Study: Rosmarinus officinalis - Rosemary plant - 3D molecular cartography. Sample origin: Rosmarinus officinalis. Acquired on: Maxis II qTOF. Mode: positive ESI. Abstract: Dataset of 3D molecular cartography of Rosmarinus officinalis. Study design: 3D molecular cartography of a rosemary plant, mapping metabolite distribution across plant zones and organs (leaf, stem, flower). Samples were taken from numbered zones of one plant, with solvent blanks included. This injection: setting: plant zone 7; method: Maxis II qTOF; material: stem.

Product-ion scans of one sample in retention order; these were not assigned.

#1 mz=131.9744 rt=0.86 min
m/z 108.9925: 23; 112.0206: 23; 113.9660: 86; 128.9906: 17; 131.9763: 100

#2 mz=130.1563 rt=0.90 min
m/z 88.9540: 6; 97.9079: 5; 111.9678: 10; 125.9893: 9; 130.1573: 100

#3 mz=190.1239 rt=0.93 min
m/z 102.8931: 14; 127.0423: 5; 149.0240: 24; 149.9374: 36; 190.1259: 100

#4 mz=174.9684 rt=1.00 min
m/z 151.9383: 31; 156.9605: 79; 158.0137: 5; 174.9689: 100

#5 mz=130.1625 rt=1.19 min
m/z 116.0047: 15; 119.0303: 18; 130.1596: 100

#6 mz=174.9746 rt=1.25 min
m/z 111.1238: 9; 133.9282: 14; 156.9644: 17; 169.9435: 8; 174.9718: 100

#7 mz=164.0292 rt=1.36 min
m/z 97.9590: 5; 133.9778: 29; 140.9990: 100; 142.9857: 29

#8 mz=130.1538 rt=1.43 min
m/z 84.9612: 8; 85.0400: 18; 97.9894: 30; 99.0146: 20; 102.0141: 20; 120.9772: 4; 124.9740: 12; 130.1577: 100

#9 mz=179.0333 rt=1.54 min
m/z 95.0142: 13; 133.0243: 9; 179.0341: 100

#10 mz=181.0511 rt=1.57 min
m/z 135.0844: 19; 139.9660: 16; 145.0272: 44; 157.9687: 16; 159.9663: 12; 163.0381: 100; 175.9931: 18

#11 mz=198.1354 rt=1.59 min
m/z 156.9583: 19; 163.0384: 21; 174.9711: 100; 192.9836: 13

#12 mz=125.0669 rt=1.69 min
m/z 70.0131: 100; 106.9454: 98; 106.9927: 78; 116.9745: 78

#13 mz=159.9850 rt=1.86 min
m/z 81.9575: 12; 89.9412: 26; 97.9690: 50; 113.9626: 24; 141.9567: 100; 157.9816: 36

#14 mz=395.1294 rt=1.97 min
m/z 141.1611: 18; 233.0857: 11; 395.1253: 100

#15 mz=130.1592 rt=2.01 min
m/z 105.6806: 7; 106.9987: 12; 130.1628: 100

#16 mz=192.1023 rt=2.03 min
m/z 150.9380: 6; 168.9526: 5; 175.0348: 13; 192.0990: 100

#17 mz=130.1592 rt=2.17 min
m/z 70.9410: 13; 85.0400: 6; 103.9974: 16; 110.0806: 2; 113.9625: 10; 128.0462: 8; 130.1566: 100

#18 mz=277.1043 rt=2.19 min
m/z 130.1398: 86; 244.9171: 100; 253.9655: 33

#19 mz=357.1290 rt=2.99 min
m/z 137.0648: 24; 162.0625: 14; 165.0703: 15; 177.0496: 20; 181.0583: 16; 203.0745: 44; 215.0674: 16; 219.0830: 16; 221.0589: 10; 223.0674: 15; 234.0698: 14; 249.0942: 26; 261.3203: 5; 262.0921: 16; 263.1552: 14; 265.0840: 9; 275.0710: 22; 277.0826: 14; 289.0830: 13; 306.0737: 19; 307.0946: 90; 311.1130: 17; 321.1144: 33; 327.1278: 100; 339.1209: 33; 357.1297: 74

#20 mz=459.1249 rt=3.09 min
m/z 297.2353: 12; 377.0181: 7; 393.9529: 4; 459.1269: 100

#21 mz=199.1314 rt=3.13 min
m/z 125.0318: 15; 172.8404: 11; 175.9672: 12; 199.1288: 100

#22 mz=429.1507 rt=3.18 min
m/z 232.0722: 24; 233.0769: 3; 407.0579: 4; 412.3170: 1; 427.0758: 1; 427.4662: 2; 429.1570: 100

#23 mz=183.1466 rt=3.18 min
m/z 72.0818: 56; 88.9315: 6; 97.9693: 13; 99.9445: 6; 100.0777: 6; 107.8540: 1; 112.9567: 7; 141.9595: 20; 152.1764: 3; 156.1385: 100; 159.9690: 38; 177.9796: 6; 183.1480: 80

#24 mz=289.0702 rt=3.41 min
m/z 89.0608: 19; 107.0686: 13; 153.0198: 30; 163.0356: 100; 164.9657: 11; 187.0374: 7; 213.9728: 13; 289.0705: 88

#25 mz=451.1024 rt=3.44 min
m/z 190.9897: 14; 191.0419: 12; 209.0077: 25; 273.0424: 52; 301.0329: 81; 341.0700: 100; 423.1080: 32; 451.1011: 15

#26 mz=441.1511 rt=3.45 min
m/z 202.0666: 3; 210.9334: 12; 283.8246: 4; 288.0333: 6; 364.1031: 15; 381.0667: 12; 441.1562: 100

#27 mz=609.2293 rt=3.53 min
m/z 412.1421: 14; 425.1515: 11; 546.1232: 5; 609.2281: 100

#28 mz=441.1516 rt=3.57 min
m/z 240.8308: 5; 322.6709: 8; 331.0667: 11; 441.1494: 100

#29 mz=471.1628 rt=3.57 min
m/z 232.0751: 64; 250.0775: 8; 328.3414: 8; 331.2295: 14; 368.1121: 13; 471.1570: 100

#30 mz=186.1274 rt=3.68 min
m/z 93.0307: 8; 106.9801: 8; 127.0908: 16; 154.0258: 5; 159.9664: 8; 163.1137: 100; 181.1254: 19

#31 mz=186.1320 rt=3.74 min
m/z 79.0236: 9; 100.9686: 9; 127.0941: 10; 145.1034: 69; 163.1189: 100; 164.1192: 8; 181.1217: 25; 186.1310: 14

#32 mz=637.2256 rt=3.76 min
m/z 175.0324: 5; 345.0182: 15; 410.1406: 11; 440.1472: 24; 637.2252: 100

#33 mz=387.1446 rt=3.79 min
m/z 105.9284: 3; 137.0561: 8; 151.0402: 26; 167.0333: 11; 167.0667: 13; 177.0901: 19; 181.0485: 8; 191.0716: 100; 207.0800: 8; 233.0774: 11; 235.0879: 10; 263.0967: 27; 263.8116: 6; 265.1144: 4; 293.1104: 8; 306.0856: 7; 351.1346: 8; 357.1315: 8; 369.1363: 8; 387.1458: 31

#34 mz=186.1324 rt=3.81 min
m/z 93.0350: 8; 99.0583: 6; 103.0591: 9; 103.1257: 2; 107.0526: 10; 109.8849: 10; 117.0715: 4; 127.0961: 31; 128.1162: 11; 145.1036: 19; 159.0431: 10; 163.0112: 10; 163.1143: 100; 168.1528: 8; 181.1266: 25; 186.1319: 42

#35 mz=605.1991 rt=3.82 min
m/z 191.0667: 9; 263.7883: 10; 393.0911: 16; 408.1156: 19; 561.9761: 2; 574.1865: 3; 575.1968: 9; 596.4345: 5; 598.0426: 5; 602.1626: 6; 605.1967: 100

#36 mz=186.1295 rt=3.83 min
m/z 75.0285: 10; 89.0384: 9; 103.0568: 7; 127.0926: 28; 127.1098: 9; 135.0893: 8; 145.1080: 15; 163.1140: 100; 164.1117: 5; 181.1177: 36; 186.1281: 14

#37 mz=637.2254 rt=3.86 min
m/z 380.8960: 24; 414.1353: 4; 440.1294: 24; 635.4008: 6; 637.2209: 100

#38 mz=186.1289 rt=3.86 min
m/z 124.0334: 10; 124.0909: 11; 127.0914: 10; 145.1035: 41; 163.1153: 100; 163.8011: 3; 165.1140: 8; 181.1216: 17; 186.1303: 24

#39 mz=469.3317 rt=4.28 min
m/z 78.1038: 7; 97.8665: 7; 121.0996: 31; 175.1478: 35; 189.1670: 30; 191.1407: 21; 191.1600: 19; 203.1729: 22; 213.1682: 13; 217.1631: 29; 227.1839: 33; 231.1806: 35; 247.1686: 17; 277.0102: 26; 283.1919: 14; 333.2588: 20; 349.2733: 15; 351.2639: 22; 369.7770: 28; 373.2755: 23; 388.9028: 6; 405.3062: 100; 407.3285: 38; 407.9283: 35; 433.3181: 28; 451.3036: 19; 451.3332: 20

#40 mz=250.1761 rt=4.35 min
m/z 76.8945: 7; 143.0880: 15; 191.0282: 11; 209.0495: 3; 237.0360: 14; 250.1750: 100
